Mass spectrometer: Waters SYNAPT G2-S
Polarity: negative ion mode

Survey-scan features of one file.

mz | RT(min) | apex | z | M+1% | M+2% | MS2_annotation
203.071 | 3.14 | 1.9e3 | - | - | - |
147.045 | 3.14 | 1.2e3 | - | - | - |
439.125 | 3.14 | 1.1e3 | - | - | - |
372.112 | 3.22 | 1.9e4 | - | - | - |
239.090 | 3.22 | 6.6e3 | - | - | - |
219.124 | 3.22 | 4.2e3 | - | - | - |
357.119 | 3.22 | 2.6e3 | - | - | - |
349.150 | 3.22 | 2.5e3 | - | - | - |
397.151 | 3.22 | 2.4e3 | 1 | 17 | - |
478.171 | 3.22 | 2.3e3 | - | - | - |
178.051 | 3.22 | 1.9e3 | - | - | - |
425.106 | 3.22 | 1.9e3 | - | - | - |
212.002 | 3.28 | 1.1e4 | 1 | 12 | - | C8H6NO4S-
347.171 | 3.28 | 2.9e3 | - | - | - |
405.120 | 3.28 | 1.5e3 | - | - | - |
381.117 | 3.28 | 1.3e3 | - | - | - |
363.166 | 3.36 | 5.8e4 | 1 | 17 | - | C16H27O9-
439.160 | 3.36 | 3.0e4 | 1 | 19 | - |
431.228 | 3.36 | 2.4e4 | 1 | 24 | - |
267.135 | 3.36 | 4.4e3 | - | - | - |
499.216 | 3.36 | 4.1e3 | - | - | - |
461.142 | 3.36 | 3.6e3 | - | - | - |
441.173 | 3.36 | 3.2e3 | - | - | - |
507.148 | 3.36 | 3.0e3 | - | - | - |
236.093 | 3.36 | 2.3e3 | - | - | - |
285.133 | 3.36 | 1.3e3 | - | - | - |
495.184 | 3.42 | 2.8e3 | 1 | 38 | - |
193.051 | 3.42 | 2.2e3 | - | - | - |
497.195 | 3.42 | 1.8e3 | 1 | 34 | - |
431.155 | 3.42 | 1.8e3 | - | - | - |
429.212 | 3.48 | 1.8e4 | - | - | - |
449.203 | 3.48 | 8.2e3 | 1 | 24 | - |
393.064 | 3.48 | 5.2e3 | - | - | - |
453.175 | 3.48 | 3.8e3 | - | - | - |
497.200 | 3.48 | 2.9e3 | 1 | 21 | - |
313.037 | 3.48 | 2.4e3 | - | - | - |
471.185 | 3.48 | 2.3e3 | - | - | - |
385.150 | 3.48 | 1.6e3 | - | - | - |
447.186 | 3.48 | 1.4e3 | - | - | - |
283.118 | 3.48 | 1.2e3 | - | - | - |
425.181 | 3.56 | 6.4e3 | 1 | 21 | - |
219.064 | 3.56 | 5.3e3 | 1 | 9 | - |
162.023 | 3.56 | 5.1e3 | - | - | - |
385.186 | 3.56 | 4.1e3 | - | - | - |
135.045 | 3.56 | 1.7e3 | - | - | - |
362.153 | 3.56 | 1.5e3 | - | - | - |
153.092 | 3.56 | 1.3e3 | - | - | - |
399.127 | 3.56 | 1.3e3 | - | - | - |
280.976 | 3.62 | 2.3e4 | - | - | - | C11H5O7S-
201.019 | 3.62 | 2.2e4 | - | - | - |
387.202 | 3.62 | 8.3e3 | - | - | - |
197.082 | 3.62 | 5.8e3 | - | - | - |
141.092 | 3.62 | 1.9e3 | - | - | - |
131.037 | 3.62 | 1.5e3 | - | - | - |
455.189 | 3.62 | 1.4e3 | - | - | - |
347.171 | 3.70 | 7.0e3 | 1 | 20 | - |
207.064 | 3.70 | 5.1e3 | - | - | - |
243.123 | 3.70 | 2.2e3 | 1 | 16 | - |
415.158 | 3.70 | 1.6e3 | - | - | - |
265.105 | 3.70 | 1.4e3 | - | - | - |
361.150 | 3.75 | 9.7e3 | - | - | - |
343.139 | 3.75 | 4.3e3 | - | - | - |
383.131 | 3.75 | 3.9e3 | - | - | - |
231.123 | 3.75 | 1.7e3 | - | - | - |
563.169 | 3.75 | 1.1e3 | - | - | - |
325.092 | 3.83 | 9.1e3 | - | - | - |
447.223 | 3.83 | 4.0e3 | 1 | 31 | - |
393.080 | 3.83 | 2.8e3 | - | - | - |
321.155 | 3.83 | 1.7e3 | - | - | - |
385.147 | 3.83 | 1.6e3 | - | - | - |
394.096 | 3.83 | 1.5e3 | - | - | - |
385.168 | 3.89 | 5.4e4 | 1 | 19 | 7 | C19H29O6S-
459.150 | 3.89 | 9.5e3 | 1 | 21 | - |
323.076 | 3.89 | 6.2e3 | - | - | - |
263.090 | 3.89 | 2.5e3 | - | - | - |
241.108 | 3.89 | 2.5e3 | - | - | - |
377.144 | 3.89 | 2.2e3 | - | - | - |
197.118 | 3.89 | 1.7e3 | - | - | - |
549.117 | 3.89 | 1.2e3 | - | - | - |
233.081 | 3.89 | 1.1e3 | - | - | - |
359.134 | 3.95 | 9.4e3 | - | - | - |
183.102 | 3.95 | 5.2e3 | - | - | - |
427.121 | 3.95 | 4.9e3 | - | - | - |
449.202 | 3.95 | 3.0e3 | - | - | - |
399.165 | 3.95 | 2.2e3 | - | - | - |
245.139 | 3.95 | 1.8e3 | - | - | - |
473.129 | 3.95 | 1.2e3 | - | - | - |
425.144 | 4.03 | 3.2e4 | - | - | - | C20H25O10-
481.131 | 4.03 | 5.0e3 | - | - | - |
193.035 | 4.03 | 4.6e3 | - | - | - |
457.134 | 4.03 | 3.2e3 | 1 | 34 | - |
479.117 | 4.03 | 1.7e3 | - | - | - |
401.181 | 4.09 | 4.0e3 | - | - | - |
373.149 | 4.09 | 1.6e3 | - | - | - |
447.093 | 4.17 | 8.8e3 | 1 | 24 | - |
469.075 | 4.17 | 3.8e3 | - | - | - |
375.165 | 4.22 | 1.8e3 | - | - | - |
447.186 | 4.22 | 1.4e3 | - | - | - |
345.155 | 4.30 | 5.6e4 | 1 | 15 | - |
187.097 | 4.30 | 3.4e4 | - | - | - | C9H15O4-
209.079 | 4.30 | 2.2e4 | - | - | - |
507.148 | 4.30 | 1.5e4 | - | - | - |
413.142 | 4.30 | 8.1e3 | - | - | - |
387.202 | 4.30 | 1.6e3 | - | - | - |
271.050 | 4.30 | 1.4e3 | - | - | - |
471.222 | 4.30 | 1.3e3 | - | - | - |
427.197 | 4.36 | 6.8e3 | 1 | 28 | - |
259.028 | 4.36 | 5.6e3 | - | - | - |
411.201 | 4.36 | 2.8e3 | - | - | - |
519.149 | 4.36 | 1.7e3 | - | - | - |
396.111 | 4.42 | 4.0e3 | - | - | - |
387.183 | 4.42 | 3.1e3 | - | - | - |
373.149 | 4.42 | 2.0e3 | - | - | - |
243.124 | 4.50 | 4.3e3 | - | - | - |
449.202 | 4.50 | 3.0e3 | - | - | - |
481.244 | 4.50 | 1.8e3 | 1 | 24 | - |
389.144 | 4.50 | 1.3e3 | - | - | - |
497.198 | 4.50 | 1.2e3 | - | - | - |
345.155 | 4.56 | 1.0e6 | 1 | 14 | 2 | C16H25O8-
269.150 | 4.56 | 3.2e5 | 1 | 12 | 1 | C13H21N2O4-
337.138 | 4.56 | 1.5e4 | - | - | - |
361.150 | 4.56 | 6.7e3 | - | - | - |
319.191 | 4.56 | 5.9e3 | - | - | - |
145.062 | 4.56 | 5.5e3 | - | - | - |
445.079 | 4.56 | 3.6e3 | 1 | 26 | - |
385.186 | 4.56 | 2.9e3 | - | - | - |
405.176 | 4.64 | 8.4e4 | 1 | 16 | - |
413.142 | 4.64 | 7.6e4 | 1 | 16 | 3 |
485.166 | 4.64 | 2.1e4 | - | - | - |
427.157 | 4.64 | 1.1e4 | - | - | - |
481.130 | 4.64 | 8.3e3 | 1 | 17 | - |
549.117 | 4.64 | 4.6e3 | - | - | - |
429.110 | 4.64 | 3.9e3 | - | - | - |
423.166 | 4.64 | 2.6e3 | - | - | - |
541.264 | 4.64 | 2.4e3 | - | - | - |
495.146 | 4.64 | 1.9e3 | - | - | - |
267.122 | 4.64 | 1.7e3 | - | - | - |
227.128 | 4.64 | 1.2e3 | - | - | - |
347.171 | 4.70 | 1.8e4 | - | - | - |
443.192 | 4.70 | 6.9e3 | 1 | 28 | - |
385.169 | 4.70 | 2.8e3 | - | - | - |
425.143 | 4.70 | 1.8e3 | - | - | - |
493.207 | 4.70 | 1.1e3 | - | - | - |
273.043 | 4.78 | 1.7e4 | - | - | - | C11H13O6S-
383.152 | 4.78 | 7.8e3 | - | - | - |
269.139 | 4.78 | 2.9e3 | - | - | - |
385.149 | 4.78 | 1.7e3 | - | - | - |
295.117 | 4.78 | 1.5e3 | - | - | - |
333.206 | 4.78 | 1.4e3 | - | - | - |
363.166 | 4.83 | 1.8e3 | - | - | - |
345.155 | 4.89 | 6.3e5 | 1 | 14 | - | C16H25O8-
413.142 | 4.89 | 7.0e4 | 1 | 15 | - |
389.090 | 4.89 | 2.0e4 | - | - | - |
481.129 | 4.89 | 1.0e4 | - | - | - |
429.194 | 4.89 | 5.6e3 | - | - | - |
549.117 | 4.89 | 5.2e3 | - | - | - |
617.104 | 4.89 | 2.7e3 | - | - | - |
199.097 | 4.89 | 1.8e3 | - | - | - |
383.170 | 4.89 | 1.6e3 | - | - | - |
174.956 | 5.03 | 4.6e3 | 1 | 7 | - |
398.127 | 5.11 | 4.6e3 | 1 | 18 | - |
513.232 | 5.11 | 3.6e3 | - | - | - |
345.155 | 5.16 | 7.0e4 | 1 | 16 | - |
413.142 | 5.16 | 9.9e3 | - | - | - |
425.181 | 5.16 | 6.9e3 | 1 | 23 | - |
243.123 | 5.16 | 6.4e3 | - | - | - | C12H19O5-
145.931 | 5.16 | 2.7e3 | 1 | 10 | - |
481.129 | 5.16 | 1.9e3 | - | - | - |
433.207 | 5.16 | 1.7e3 | - | - | - |
273.170 | 5.24 | 3.4e3 | - | - | - |
413.217 | 5.24 | 2.5e3 | 1 | 19 | - |
455.154 | 5.24 | 2.5e3 | - | - | - |
355.103 | 5.24 | 2.3e3 | - | - | - |
479.229 | 5.24 | 1.9e3 | - | - | - |
493.168 | 5.24 | 1.9e3 | 1 | 24 | - |
130.966 | 5.24 | 1.5e3 | - | - | - |
403.160 | 5.24 | 1.2e3 | - | - | - |
316.947 | 5.24 | 1.2e3 | - | - | - |
377.086 | 5.24 | 1.1e3 | - | - | - |
242.943 | 5.24 | 1.1e3 | - | - | - |
477.103 | 5.30 | 2.0e4 | 1 | 22 | - | C22H21O12-
499.085 | 5.30 | 7.6e3 | - | - | - |
239.903 | 5.30 | 2.3e3 | - | - | - |
265.106 | 5.30 | 1.1e3 | - | - | - |
235.926 | 5.44 | 1.7e3 | - | - | - |
485.166 | 5.44 | 1.2e3 | - | - | - |
409.187 | 5.50 | 6.0e3 | 1 | 20 | - |
405.177 | 5.50 | 3.0e3 | - | - | - |
199.097 | 5.50 | 2.8e3 | 1 | 13 | - |
221.079 | 5.50 | 2.4e3 | - | - | - |
248.960 | 5.50 | 2.0e3 | - | - | - |
385.168 | 5.50 | 1.8e3 | - | - | - |
381.118 | 5.50 | 1.1e3 | - | - | - |
195.913 | 5.50 | 1.1e3 | - | - | - |
339.108 | 5.63 | 1.3e5 | - | - | - |
439.161 | 5.63 | 1.1e5 | 1 | 20 | 4 | C21H27O10-
461.142 | 5.63 | 2.8e4 | 1 | 22 | - |
113.024 | 5.63 | 1.0e4 | - | - | - |
451.123 | 5.63 | 1.8e3 | - | - | - |
383.134 | 5.63 | 1.4e3 | 1 | 19 | - |
